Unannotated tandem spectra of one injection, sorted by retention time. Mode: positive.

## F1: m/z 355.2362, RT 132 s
LARGE (20-100%): 106.0469 160.0961 204.1177 239.1379 248.1505 258.1507 292.1841 310.1803 317.1630 326.2206 338.1825 339.1637 353.2041. SMALL (0-20%): 182.0784 263.1080 268.9560 286.9008 341.1814.

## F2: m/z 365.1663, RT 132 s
LARGE (20-100%): 363.1605. SMALL (0-20%): 96.0507 103.0356 111.0870 133.0739 143.0274 185.1210 215.2242 240.1287 257.1043 262.1689 280.0614 304.1913 325.1956 325.9841 335.0919 347.1605 349.1487.

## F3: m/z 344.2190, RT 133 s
LARGE (20-100%): 177.1087 327.1993 328.2043. SMALL (0-20%): 129.1003 133.0830 134.0913 140.0585 163.0708 173.1881 179.1253 183.1082 186.1242 239.1439 258.1529 284.2606 325.1576 325.2293 326.1656.

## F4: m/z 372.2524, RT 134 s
LARGE (20-100%): 160.0956 204.1207 327.1999 327.2285 354.2097. SMALL (0-20%): 86.0943 116.0649 117.0722 121.0545 128.0669 133.0733 133.0904 149.0617 175.0416 228.1174 326.7232 328.2124 357.2080.

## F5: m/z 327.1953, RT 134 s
LARGE (20-100%): 89.0594 125.0710 129.1009 133.0853 139.0704 177.1103 211.1478 213.1324 221.1366. SMALL (0-20%): 117.0735 123.1116 201.1227 228.1201 239.1415 246.1528 284.1472 297.1588 305.0505.

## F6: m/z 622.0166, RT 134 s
LARGE (20-100%): 130.0623 182.0997 203.1004 229.1181 235.0639 244.9214 247.9305 262.1162 290.0094 311.9456 316.9481 349.9576 375.1497 393.9704 416.9491 517.1929 543.1936 619.0807.

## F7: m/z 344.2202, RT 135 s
LARGE (20-100%): 327.2002. SMALL (0-20%): 89.0560 133.0840 177.1100 239.1478 283.1704 328.2003 344.2252.

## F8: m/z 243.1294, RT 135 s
LARGE (20-100%): 132.1000 197.1275 243.1309. SMALL (0-20%): 86.0953 198.1243 199.1824 225.1238 235.8487.

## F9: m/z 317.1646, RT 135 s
LARGE (20-100%): 159.1051 169.0945 187.1049 188.1271 197.0863 299.1588 300.1629 317.1691. SMALL (0-20%): 123.1172 132.1009 159.0694 170.1139 173.1245 185.0958 192.1461 201.1183 221.1432 259.1409.

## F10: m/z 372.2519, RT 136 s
LARGE (20-100%): 327.1974. SMALL (0-20%): 132.0997 133.0849 160.0563 160.0965 177.1094 181.0582 240.1478 264.1919 269.1422 309.1475 326.2188 328.2083 336.1996 340.1275 354.2112 355.1784 355.2118.

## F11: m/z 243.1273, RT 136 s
LARGE (20-100%): 197.1257. SMALL (0-20%): 86.0944 129.0676 132.1007 155.0643 179.1392 195.0994 198.1226 214.1357 225.1176 225.1358 238.1450.

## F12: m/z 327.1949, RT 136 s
LARGE (20-100%): 89.0574 133.0859 177.1111 327.1986. SMALL (0-20%): 93.0427 99.0530 120.0808 133.1083 151.1117 219.1261 221.1354 229.0599 239.1478 283.1733 308.1121 309.2284 323.1708 325.2665.

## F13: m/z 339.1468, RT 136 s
LARGE (20-100%): 339.1493. SMALL (0-20%): 89.0532 102.0514 112.0743 126.0555 128.0320 128.0698 147.1108 165.0491 191.0197 200.1428 209.1370 292.1356 320.1795 322.1948 324.2049 337.2120.

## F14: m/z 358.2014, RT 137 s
LARGE (20-100%): 102.0528 103.0524 133.0838 140.1382 150.1087 175.1001 183.1109 187.1015 207.1187 215.1356 217.1273 239.1506 242.1689 297.0926 336.2026 340.2422 341.1814 342.1979.

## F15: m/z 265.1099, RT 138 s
LARGE (20-100%): 134.0913 265.1123.

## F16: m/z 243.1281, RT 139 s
LARGE (20-100%): 132.0980 197.1244 243.1305. SMALL (0-20%): 84.0424 86.0932 133.1087 169.1300 177.1339 197.2029 197.8163 198.1236 200.2339 201.0397 207.0994 225.1217 226.1221.

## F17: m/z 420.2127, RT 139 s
LARGE (20-100%): 420.2171. SMALL (0-20%): 130.0838 165.0495 165.1214 174.1083 176.1132 189.0862 223.1125 243.0205 246.0800 248.1454 291.0666 305.1570 307.2115 323.1734 327.1953 339.2109 402.2307.

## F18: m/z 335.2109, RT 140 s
LARGE (20-100%): 75.0892 205.1539 317.2114 335.2154. SMALL (0-20%): 76.0871 185.1391 187.1455 188.0667 188.1167 189.1317 207.1609 255.1016 261.1590 294.1742 298.0312 311.1753 313.0488 318.2092.

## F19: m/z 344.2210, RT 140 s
LARGE (20-100%): 327.1992. SMALL (0-20%): 89.0576 133.0830 177.1103 221.1336 328.2036 329.2066 344.2261.

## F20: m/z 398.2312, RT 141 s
LARGE (20-100%): 160.0911 204.1170 220.1554 354.2086. SMALL (0-20%): 86.0886 118.1004 210.1016 222.1664 248.1153 248.1456 274.0944 292.1732 331.9194 355.1444 365.1429 370.2462 384.2165 391.2318.

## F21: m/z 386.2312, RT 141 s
LARGE (20-100%): 341.1770 386.2346. SMALL (0-20%): 103.0424 119.0665 131.0683 157.0686 173.1342 192.1219 199.1080 209.1314 233.0951 325.1589 342.1842 350.2175 350.2670 369.2353 370.1775 384.2094.

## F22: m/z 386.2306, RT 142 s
LARGE (20-100%): 341.1818 342.1852 386.2357. SMALL (0-20%): 86.0526 87.0427 89.0552 133.0851 135.0990 163.1002 173.1319 199.1651 218.1153 235.1168 279.1712 339.2099 364.7160 368.2137 380.1069.

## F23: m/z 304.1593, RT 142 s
LARGE (20-100%): 107.0519 120.0815 135.1012 144.0759 159.0894 170.0663 188.0679 205.0933 244.1485 287.1422 289.2139 304.1615. SMALL (0-20%): 171.1123 197.1302 259.1468 259.1539 288.1577 288.1870.

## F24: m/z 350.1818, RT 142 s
LARGE (20-100%): 122.0248 157.1209 158.0757 183.1480 187.1059 207.1112 229.1174 230.0723 233.2046 279.1784 293.0757 298.1704 299.1475 306.2211 310.1886 313.7131 325.2185 346.0457.

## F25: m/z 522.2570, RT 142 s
LARGE (20-100%): 91.0580 97.0634 137.0744 147.0721 177.0999 217.1191 251.1724 265.1337 311.2009 329.1814 344.2272 375.2136 398.7105 443.1957 455.2736 462.9126 478.5318 494.3315.

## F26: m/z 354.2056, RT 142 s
LARGE (20-100%): 103.0382 133.1155 141.0625 160.0945 177.1098 210.0552 225.1706 251.1452 291.1378 292.1519 308.1102 309.0305 312.9582 313.2112 326.2168 328.6693 329.1501 348.2047.

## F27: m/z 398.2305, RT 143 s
LARGE (20-100%): 204.1180 248.1474 398.2353. SMALL (0-20%): 116.0719 139.9730 160.0947 246.1154 249.1495 264.1784 292.1708 324.2056 336.1975 351.1401 354.2113 370.2433 371.2436 379.1942 380.2261.

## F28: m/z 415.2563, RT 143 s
LARGE (20-100%): 204.1201 398.2379. SMALL (0-20%): 160.0925 161.0992 187.0998 205.1267 248.1541 264.1798 273.0681 292.1716 368.1915 370.2415 371.2321 380.2289 382.2446 398.2809 399.2403 407.8725.

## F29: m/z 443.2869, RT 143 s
LARGE (20-100%): 398.2401 399.2403. SMALL (0-20%): 115.0844 116.0683 160.0922 204.1192 248.1027 248.1536 249.1466 292.1729 336.1979 347.6737 370.2495 380.2299 381.2376 425.0240 428.2431 441.0196.

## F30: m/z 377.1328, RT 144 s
LARGE (20-100%): 133.0563 160.0947 167.1177 187.0756 188.1299 201.1167 207.0744 219.0872 231.1134 263.1283 276.8833 292.1356 294.1717 307.1095 313.6686 319.1458 358.1252 375.1848.

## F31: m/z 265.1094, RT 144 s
LARGE (20-100%): 116.0727 218.0751 223.9305 257.1043 263.1419. SMALL (0-20%): 218.1716.

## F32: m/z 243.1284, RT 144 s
LARGE (20-100%): 86.0952 132.1003 197.1262 225.1215. SMALL (0-20%): 84.0436 116.0685 129.0654 129.1017 130.0623 132.0750 133.1059 135.0889 141.0644 152.1120 155.0847 167.1072 180.1016 198.1324.

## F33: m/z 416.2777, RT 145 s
LARGE (20-100%): 371.2245 398.2377. SMALL (0-20%): 86.0958 103.0360 111.0760 133.0809 160.0940 173.0766 177.1082 204.1178 221.1308 229.1298 252.1065 274.1371 283.1809 372.2523 399.1888 399.2469.

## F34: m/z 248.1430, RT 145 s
LARGE (20-100%): 188.1248 206.1364 248.1469. SMALL (0-20%): 105.0714 115.0796 144.9944 184.0928.

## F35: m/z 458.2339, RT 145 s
LARGE (20-100%): 129.1013 142.1156 208.0279 219.1438 229.1202 230.1117 231.0957 243.1336 245.0803 252.1440 262.1638 363.6879 376.1607 383.2174 441.2827 443.1890 452.4679 456.1428.

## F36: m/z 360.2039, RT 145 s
LARGE (20-100%): 102.0516 130.0650 148.0595 201.1289 202.1160 209.1811 213.1087 229.1222 231.1036 231.1715 243.1295 245.1389 247.1319 263.0953 319.0089 325.2297 358.1618 360.2010.

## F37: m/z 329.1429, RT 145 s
LARGE (20-100%): 86.0942 89.0557 136.0733 169.1318 170.0593 197.1191 231.1776 283.1460 312.1786 314.6898 329.1391. SMALL (0-20%): 119.0416 183.0723 183.1531 206.0767 207.1371 258.1414 327.1503.

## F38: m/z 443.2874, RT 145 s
LARGE (20-100%): 190.1090 234.1368 311.1963 398.1737 398.2416 403.2041 410.1687 428.2474. SMALL (0-20%): 151.0808 168.1622 197.1331 206.1107 361.1906 399.6961 402.2777 410.2381 420.2882 433.1724.

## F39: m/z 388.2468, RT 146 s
LARGE (20-100%): 371.2262 388.2522. SMALL (0-20%): 89.0583 133.0838 177.1096 283.1730 372.2280 373.2274.

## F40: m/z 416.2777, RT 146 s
LARGE (20-100%): 133.0851 371.2243 372.2288 398.2397. SMALL (0-20%): 103.0361 146.0696 177.1102 219.1494 222.1413 228.1165 248.1709 292.1887 353.1770 370.2032 373.2245 399.1847 401.1940 412.9485.

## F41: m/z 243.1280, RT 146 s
LARGE (20-100%): 132.1019 197.1255 198.1308 225.1263. SMALL (0-20%): 84.0408 87.0901 129.0769 161.9618 197.0999 198.1508 202.1884 202.9957.

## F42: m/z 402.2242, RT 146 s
LARGE (20-100%): 103.0367 385.2068 386.2123. SMALL (0-20%): 118.0836 133.0823 149.0688 171.1139 177.1112 207.1180 235.0927 247.1235 248.1322 280.1442 339.2040 384.1740 384.2225 400.1930 400.2431.

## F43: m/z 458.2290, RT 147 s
LARGE (20-100%): 160.0964 442.2625. SMALL (0-20%): 134.0395 169.1310 174.1113 218.1366 229.1530 262.1620 292.1740 336.1978 350.2298 373.2276 401.2307 408.1955 412.2471 439.7282 443.2678 453.9143.

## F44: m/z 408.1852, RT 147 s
LARGE (20-100%): 84.0786 102.0924 129.1092 161.0515 174.0989 201.0979 212.1396 213.1073 237.1107 240.1551 287.0916 332.1345 349.1813 359.1902 376.1975 398.1828 406.1931 408.1836.

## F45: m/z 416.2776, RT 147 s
LARGE (20-100%): 371.2254 398.2385. SMALL (0-20%): 86.0947 89.0598 133.0829 133.1062 177.1090 191.0885 228.1178 229.2080 264.1664 353.1806 372.2325 375.0598 398.2029 400.2153 409.9149 414.6730.

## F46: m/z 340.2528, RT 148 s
LARGE (20-100%): 114.0881 120.0622 209.1647 227.1712 305.1507 322.2465 323.2417. SMALL (0-20%): 115.0763 136.0498 209.1342 262.1149 293.1442 294.1109 294.2031 300.9988 322.3039.

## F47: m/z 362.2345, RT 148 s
LARGE (20-100%): 231.1643 243.1319 362.2393. SMALL (0-20%): 102.0519 169.1316 170.0589 220.1481 229.1174 232.1766 253.1568 288.0926 297.1801 317.1299 324.1946 340.1418 343.1862 344.8310 356.2122.

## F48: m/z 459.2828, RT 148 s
LARGE (20-100%): 412.2522 414.2713 442.2625. SMALL (0-20%): 160.0923 204.1224 214.1122 218.1393 248.1482 262.1664 292.1747 307.1988 336.2007 380.2281 424.2381 443.2684 444.2604 453.9143 457.2857.

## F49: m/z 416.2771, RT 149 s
LARGE (20-100%): 371.2263 416.2827. SMALL (0-20%): 89.0570 133.0831 177.1089 178.1165 221.1355 262.1636 265.1602 276.0221 283.1704 328.1986 370.1854 370.2383 372.2305 373.2330 398.2387 399.2347.

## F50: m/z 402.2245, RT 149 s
LARGE (20-100%): 103.0387 385.2051. SMALL (0-20%): 103.0761 131.0674 143.1140 157.1407 159.0629 171.1117 177.1094 187.1401 236.0754 273.0121 290.1646 356.1874 367.1904 377.1931 386.2072 400.1786.

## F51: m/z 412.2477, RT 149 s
LARGE (20-100%): 218.1353 251.0991 262.1623 263.1636 398.2408. SMALL (0-20%): 132.9699 147.1097 154.0853 175.1159 193.1048 237.0970 243.0987 271.1582 306.1927 316.1462 333.1148 370.2441 371.2415.

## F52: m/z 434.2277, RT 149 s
LARGE (20-100%): 228.1154 434.2323. SMALL (0-20%): 83.0833 110.0695 120.0806 166.0470 172.0339 173.1264 177.0823 189.1224 195.0733 213.0843 243.0989 274.1299 398.1492 417.1575 425.2209 431.2635.

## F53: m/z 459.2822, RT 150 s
LARGE (20-100%): 248.1465 442.2635 443.2653. SMALL (0-20%): 129.1040 160.0986 176.1248 204.1264 249.1761 262.1487 292.1738 336.2007 380.2253 412.2145 412.2576 414.2645 424.2532 448.1561 457.2722.

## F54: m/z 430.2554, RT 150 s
LARGE (20-100%): 103.0359 228.1281 241.1751 385.1557 385.2062 393.1546 412.2532. SMALL (0-20%): 116.0307 174.1097 217.0783 218.1346 235.1113 326.1499 339.2057 386.2129 391.6990 417.6954 424.2203.

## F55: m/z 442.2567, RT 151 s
LARGE (20-100%): 248.1465 292.1736 442.2623. SMALL (0-20%): 157.0944 160.0975 167.1043 204.1160 217.1206 220.1550 308.2054 336.1971 337.2328 380.2276 398.2383 406.2138 414.2627 424.2549 434.8333.

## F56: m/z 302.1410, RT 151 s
LARGE (20-100%): 101.0679 116.0622 130.0605 142.1179 170.0869 171.0826 282.2447 284.2248 285.1189 302.1425. SMALL (0-20%): 185.1590.

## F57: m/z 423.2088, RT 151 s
LARGE (20-100%): 102.0555 136.0757 148.0579 185.0666 187.1060 243.1497 247.1420 249.1621 358.9662 416.1888 418.2124 421.1666. SMALL (0-20%): 129.0956 169.1301 183.0888 227.0998 335.1295 409.2769.

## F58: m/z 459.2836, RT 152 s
LARGE (20-100%): 442.2637. SMALL (0-20%): 86.1148 96.0801 160.0949 173.1289 204.1288 248.1454 292.1746 329.2162 336.1972 396.3007 412.2597 414.2761 424.1876 424.2507 443.2661 444.2723 451.8487.

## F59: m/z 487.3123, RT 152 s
LARGE (20-100%): 129.1005 248.1494 292.1763 442.2620 472.2706. SMALL (0-20%): 159.0848 206.1379 230.0811 264.1855 279.1635 373.9570 394.4375 413.9518 449.5319 449.7462 474.2105 480.2066 484.7210.

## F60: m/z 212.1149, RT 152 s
LARGE (20-100%): 150.0617 212.1177. SMALL (0-20%): 90.9023 125.9740 143.9955 185.0335 195.0903.

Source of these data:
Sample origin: Homo sapiens
Instrument: maXis
Preparation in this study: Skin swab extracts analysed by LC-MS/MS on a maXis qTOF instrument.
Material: skin swab extract
Data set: skin swabs
